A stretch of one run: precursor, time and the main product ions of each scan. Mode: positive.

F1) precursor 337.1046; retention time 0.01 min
269.920 12
276.906 37
290.899 12
294.918 100
295.918 15
299.897 11
308.908 23
312.927 71
313.928 13
337.106 35

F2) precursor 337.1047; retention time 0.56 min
276.908 39
290.894 18
294.918 100
295.918 18
296.916 12
299.904 14
308.906 33
312.928 65
314.926 17
337.105 31

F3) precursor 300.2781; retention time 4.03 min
123.116 18
140.144 100
171.127 19
209.151 66
212.920 32
230.930 29
235.166 65
248.941 38
266.951 24
275.195 20

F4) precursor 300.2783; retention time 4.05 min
140.144 100
171.126 26
209.151 62
212.917 25
230.929 21
235.166 66
248.940 32
261.185 20
266.954 28
275.194 16

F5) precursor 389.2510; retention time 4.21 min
202.105 10
300.891 10
318.905 18
329.887 10
336.913 25
346.903 14
364.908 15
368.876 9
387.239 14
389.250 100

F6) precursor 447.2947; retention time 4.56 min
253.913 3
262.920 6
263.907 3
271.929 3
329.889 4
350.879 5
359.887 3
368.882 8
428.854 12
447.291 100

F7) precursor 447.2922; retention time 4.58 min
102.092 4
262.918 6
359.251 6
368.886 11
389.865 6
428.851 14
447.292 100

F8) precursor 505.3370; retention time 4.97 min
320.886 8
329.884 12
360.365 5
368.879 6
369.867 5
383.863 6
426.815 5
502.453 6
503.459 9
505.336 100

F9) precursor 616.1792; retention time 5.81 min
393.966 2
475.993 2
540.001 6
543.147 2
555.169 2
557.165 28
558.167 10
559.173 2
614.178 7
616.177 100

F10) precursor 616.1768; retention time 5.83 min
477.990 1
498.152 1
540.008 4
555.165 2
557.165 31
558.168 14
559.164 3
614.134 2
614.180 5
616.177 100

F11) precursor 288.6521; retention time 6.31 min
104.107 20
125.001 41
136.931 22
154.943 21
172.951 24
184.073 100
190.964 15
198.967 14
228.979 14
240.099 20

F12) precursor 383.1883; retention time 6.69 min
97.967 12
205.037 7
209.049 18
227.058 22
267.095 9
293.103 10
337.208 10
365.177 100
366.181 28
383.188 50

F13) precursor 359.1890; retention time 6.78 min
97.967 6
110.975 7
128.986 6
201.042 7
236.070 6
247.062 8
265.073 8
341.179 87
342.183 15
359.189 100

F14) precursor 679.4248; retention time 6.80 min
184.072 42
341.178 35
342.184 10
359.189 100
360.194 25
361.200 14
377.201 55
378.201 22
379.213 9
639.278 7

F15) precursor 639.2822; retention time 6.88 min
184.074 39
228.978 11
316.996 10
335.007 10
391.029 9
477.229 27
495.243 25
496.244 7
636.434 12
639.281 100

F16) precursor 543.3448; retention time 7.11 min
86.097 6
104.107 49
146.982 18
184.073 6
341.304 25
477.228 4
487.279 100
488.283 17
506.362 5
543.347 4

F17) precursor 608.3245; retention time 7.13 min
86.097 2
104.107 12
184.073 17
477.224 4
495.240 3
506.293 6
562.321 5
605.422 100
606.425 35
608.328 6

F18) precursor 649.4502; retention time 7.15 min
104.108 2
125.000 2
184.073 42
185.075 2
341.305 3
646.383 4
647.190 2
647.408 2
649.451 100

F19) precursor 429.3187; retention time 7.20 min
214.919 2
232.927 2
250.939 2
339.227 2
369.208 9
370.211 2
387.220 13
388.223 2
405.233 2
429.319 100

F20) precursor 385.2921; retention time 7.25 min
283.265 11
324.324 4
369.207 4
385.293 100

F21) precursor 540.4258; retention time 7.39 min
102.091 10
123.117 25
124.121 6
184.072 33
283.265 33
284.266 7
340.320 100
341.324 37
538.386 8
540.424 35

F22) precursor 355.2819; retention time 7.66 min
267.163 4
285.175 4
303.181 17
304.187 5
317.180 13
335.189 17
336.192 3
355.282 100

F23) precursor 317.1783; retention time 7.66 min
110.976 15
128.987 8
146.997 9
149.061 12
222.075 6
227.095 7
232.936 10
317.179 100

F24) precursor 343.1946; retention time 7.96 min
155.035 5
183.032 5
184.073 4
189.043 6
201.043 5
211.062 5
229.076 6
263.090 4
264.272 4
343.194 100

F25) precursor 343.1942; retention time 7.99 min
109.101 4
171.034 4
229.077 5
281.106 4
319.192 10
321.225 11
337.204 54
338.208 6
339.234 5
343.194 100

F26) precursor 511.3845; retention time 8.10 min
216.978 19
253.143 13
264.265 20
362.259 62
362.761 27
363.273 13
371.265 100
371.767 43
380.269 52
380.772 18

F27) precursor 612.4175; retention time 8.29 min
184.072 4
609.411 3
612.417 100

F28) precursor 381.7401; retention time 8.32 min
295.192 12
313.206 51
314.207 6
331.215 100
332.216 22
343.194 4
349.229 12
354.234 4
367.242 4

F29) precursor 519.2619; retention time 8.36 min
264.268 6
362.260 17
362.764 5
371.265 33
371.766 13
372.270 4
380.271 10
380.767 6
516.397 4
519.260 100

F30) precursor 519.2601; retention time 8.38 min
258.037 4
264.269 4
362.258 15
362.762 7
371.264 22
371.765 10
380.270 8
516.396 20
517.399 6
519.260 100

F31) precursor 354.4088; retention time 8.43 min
82.065 6
124.999 11
184.074 53
185.079 5
264.269 32
265.270 10
354.409 100

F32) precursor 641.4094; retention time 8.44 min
184.070 2
339.218 7
362.259 2
371.263 14
371.766 4
380.267 5
380.781 2
638.379 2
639.389 21
641.409 100

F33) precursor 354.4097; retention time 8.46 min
86.094 5
125.000 14
184.073 66
264.268 32
354.409 100

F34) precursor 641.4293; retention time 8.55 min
184.074 1
339.220 2
362.267 2
371.267 3
639.394 7
641.436 100

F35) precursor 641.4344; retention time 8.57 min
528.796 3
639.388 6
641.435 100

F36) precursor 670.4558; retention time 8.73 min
184.073 3
667.404 2
667.450 2
670.458 100

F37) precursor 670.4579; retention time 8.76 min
311.260 1
668.957 1
670.458 100

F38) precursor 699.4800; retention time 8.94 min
184.073 75
226.950 4
311.252 4
311.291 20
312.297 5
337.276 5
664.443 3
696.650 4
697.468 5
699.479 100

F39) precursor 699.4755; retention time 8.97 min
184.073 65
185.080 3
226.952 3
311.263 5
311.295 14
312.297 4
337.273 8
696.640 2
697.651 2
699.478 100

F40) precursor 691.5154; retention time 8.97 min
184.072 13
311.298 5
353.228 4
389.241 4
447.289 6
505.327 4
688.475 10
688.778 8
689.491 27
691.512 100

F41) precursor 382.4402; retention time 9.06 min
343.195 5
382.441 100

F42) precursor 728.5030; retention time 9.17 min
146.982 21
184.073 39
337.275 17
339.290 11
362.279 8
545.454 8
585.520 10
666.483 7
669.448 11
728.500 100

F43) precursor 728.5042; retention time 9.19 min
146.982 22
184.074 54
337.275 16
339.288 10
523.471 9
542.494 9
545.457 10
585.528 12
669.445 14
728.500 100

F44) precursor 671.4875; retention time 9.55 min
226.950 3
391.247 6
668.770 10
669.109 5
669.470 13
671.486 100

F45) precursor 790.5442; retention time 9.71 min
146.980 38
164.010 81
184.071 76
627.534 36
649.516 100
650.518 52
747.489 62
787.040 52
787.536 35
790.536 93

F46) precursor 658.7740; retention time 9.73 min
322.874 9
655.440 9
657.171 7
658.770 100

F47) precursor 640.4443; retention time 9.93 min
226.952 4
388.851 4
390.855 5
430.849 4
615.083 4
638.760 5
640.448 100

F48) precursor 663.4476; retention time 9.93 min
90.976 7
226.952 11
252.875 7
320.862 6
661.416 9
661.462 16
663.446 100

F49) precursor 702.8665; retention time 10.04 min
90.977 12
158.965 22
184.075 26
226.951 100
264.267 5
337.273 5
362.924 15
430.914 5
699.469 5

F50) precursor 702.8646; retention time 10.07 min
90.978 5
158.963 14
184.074 13
226.951 100
294.943 6
362.927 9
620.525 5
682.782 4
700.439 4

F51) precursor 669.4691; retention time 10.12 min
90.976 5
158.962 17
226.951 27
265.963 6
333.207 8
389.232 6
667.939 8
669.467 100

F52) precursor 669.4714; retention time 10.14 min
90.978 7
158.964 14
197.976 6
226.951 35
265.963 5
352.834 9
667.447 6
669.465 100

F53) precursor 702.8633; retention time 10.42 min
90.978 7
158.964 19
184.073 6
226.950 100
294.937 6
362.926 11
430.914 10
699.412 5
699.495 8
699.987 10

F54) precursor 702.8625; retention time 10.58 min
90.977 9
158.963 33
226.951 100
265.964 5
294.936 5
362.928 12
430.913 5
700.523 5

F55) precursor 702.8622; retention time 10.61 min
90.975 4
158.964 29
226.951 100
227.955 3
265.968 3
294.936 5
362.927 11
430.911 8
699.520 3

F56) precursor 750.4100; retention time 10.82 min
226.951 5
361.271 5
693.332 2
709.261 3
709.382 100
710.386 46
711.381 49
712.380 18

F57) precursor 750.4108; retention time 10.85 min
158.962 3
226.952 7
243.940 3
361.278 4
709.381 100
710.383 49
711.261 3
711.381 53
712.390 18
713.381 4

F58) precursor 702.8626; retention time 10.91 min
90.977 5
158.964 26
226.951 100
227.954 2
265.962 4
294.937 8
362.926 13
430.914 5

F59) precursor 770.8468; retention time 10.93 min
90.976 8
158.963 17
226.951 100
227.955 5
265.959 7
294.938 7
362.926 20
430.914 13

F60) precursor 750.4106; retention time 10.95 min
158.964 5
226.952 6
361.269 5
385.275 3
709.249 4
709.381 100
710.385 56
711.381 54
712.384 18
713.382 3

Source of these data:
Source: Mus musculus
Mass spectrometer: impact
Preparation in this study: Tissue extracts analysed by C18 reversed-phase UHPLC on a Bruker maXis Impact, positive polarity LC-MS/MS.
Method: C18 RP-UHPLC positive maXis Impact
Material: uterus
Treatment: GBS colonization
Keywords: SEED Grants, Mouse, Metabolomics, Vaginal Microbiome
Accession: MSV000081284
